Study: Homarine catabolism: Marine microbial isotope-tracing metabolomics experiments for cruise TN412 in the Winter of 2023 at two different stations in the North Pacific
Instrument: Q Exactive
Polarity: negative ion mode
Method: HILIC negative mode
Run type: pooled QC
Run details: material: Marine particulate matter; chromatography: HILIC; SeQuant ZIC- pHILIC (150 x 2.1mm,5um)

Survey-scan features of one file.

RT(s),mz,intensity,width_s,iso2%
859,239.923,5.4e4,16,-
860,76.990,1.7e5,189,-
860,61.027,7.0e4,8,-
860,241.012,4.6e4,9,-
861,222.915,1.8e5,124,-
862,122.035,3.6e5,39,-
862,328.879,7.0e4,7,-
862,280.898,5.5e4,44,-
862,211.074,4.7e4,29,-
862,248.922,4.6e4,8,-
864,75.993,1.5e5,219,-
864,351.879,4.6e4,23,-
865,172.976,9.0e4,73,-
865,244.904,6.8e4,10,-
865,300.894,5.9e4,35,-
865,88.003,4.6e4,46,-
865,122.071,4.5e4,15,-
866,339.871,6.1e4,26,-
867,292.906,4.3e4,18,-
867,107.049,4.3e4,11,-
868,236.915,6.9e4,20,-
868,301.905,4.2e4,8,-
869,212.236,5.5e4,13,-
869,256.891,5.3e4,38,-
869,342.879,5.2e4,20,-
869,211.912,5.1e4,32,-
869,84.027,5.0e4,28,-
869,394.851,4.8e4,21,-
869,330.872,4.1e4,23,-
870,148.961,1.5e5,93,-
871,76.987,1.6e5,7,-
871,117.019,7.1e4,17,-
872,243.100,5.2e4,24,-
873,96.969,1.2e5,25,-
873,61.004,8.1e4,19,-
873,116.939,6.0e4,11,-
873,338.896,4.8e4,23,-
873,84.044,5.5e4,13,-
873,93.045,5.3e4,8,-
874,76.990,1.6e5,28,-
